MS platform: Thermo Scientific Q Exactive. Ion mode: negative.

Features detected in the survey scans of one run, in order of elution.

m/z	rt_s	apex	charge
155.033	1040	3.7e5	-
833.980	1040	3.6e5	-
97.027	1040	3.0e5	-
636.493	1040	2.6e5	-
447.967	1040	1.6e5	-
986.009	1041	9.4e5	1
82.003	1041	8.2e5	-
763.961	1041	3.7e5	-
603.973	1041	3.6e5	-
374.005	1041	3.4e5	-
899.513	1041	3.3e5	-
774.974	1041	2.6e5	-
488.983	1041	2.5e5	-
330.989	1041	1.5e5	-
821.502	1041	8.6e5	-
932.025	1041	8.6e5	1
386.787	1041	7.1e5	-
715.538	1041	5.6e5	-
823.011	1041	3.8e5	-
674.978	1041	3.8e5	-
595.491	1041	3.4e5	-
874.984	1041	3.2e5	-
141.124	1041	2.5e5	-
850.523	1041	8.8e5	-
797.542	1041	6.2e5	-
799.046	1041	6.2e5	-
920.044	1041	5.1e5	-
639.955	1041	3.6e5	-
331.000	1041	3.0e5	-
534.995	1041	2.8e5	-
377.092	1041	1.3e5	-
944.005	1042	8.5e5	-
751.481	1042	7.8e5	-
592.029	1042	5.4e5	-
985.508	1042	4.8e5	-
521.969	1042	3.4e5	-
95.025	1042	2.8e5	-
886.960	1042	2.4e5	-
550.616	1042	1.8e5	-
504.995	1042	1.8e5	-
424.982	1042	1.7e5	-
255.233	1042	1.3e5	-
387.270	1042	8.2e5	-
522.011	1042	6.1e5	-
955.987	1042	5.6e5	-
587.475	1042	4.3e5	-
892.025	1042	4.2e5	-
292.003	1042	3.6e5	-
633.980	1042	1.5e5	-
681.958	1042	1.4e5	-
387.276	1042	7.2e5	-
308.031	1042	5.7e5	-
694.506	1042	4.6e5	-
997.488	1042	3.1e5	-
386.781	1043	8.9e5	-
838.042	1043	7.8e5	2
616.996	1043	5.0e5	-
451.988	1043	4.4e5	-
673.027	1043	4.0e5	-
513.487	1043	3.2e5	-
927.466	1043	3.1e5	2
674.036	1043	9.9e5	-
903.505	1043	9.5e5	-
817.008	1043	8.0e5	-
756.540	1043	7.5e5	-
386.775	1043	7.2e5	-
563.514	1043	6.3e5	-
562.970	1043	5.0e5	-
537.016	1043	4.8e5	-
805.027	1043	4.4e5	-
653.504	1043	3.8e5	-
788.989	1043	3.3e5	-
956.487	1043	3.3e5	-
621.997	1043	3.1e5	-
654.005	1043	1.4e5	-
942.997	1043	1.3e5	-
125.993	1043	1.3e5	-
143.023	1043	9.2e5	-
776.507	1043	4.2e5	-
904.984	1043	4.2e5	-
624.982	1043	2.8e5	-
799.968	1044	5.4e5	-
932.526	1044	4.3e5	-
83.025	1044	3.8e5	-
839.045	1044	2.9e5	-
612.501	1044	2.2e5	-
691.187	1044	1.5e5	-
981.512	1044	1.3e5	-
717.965	1044	6.8e5	2
698.997	1044	4.8e5	-
967.966	1044	4.1e5	-
846.031	1044	3.8e5	-
992.994	1044	3.4e5	-
805.529	1044	3.0e5	-
845.462	1044	2.9e5	-
112.986	1044	1.3e5	-
576.998	1044	5.2e5	-
764.026	1044	5.0e5	-
829.488	1044	4.3e5	-
736.006	1044	3.8e5	-
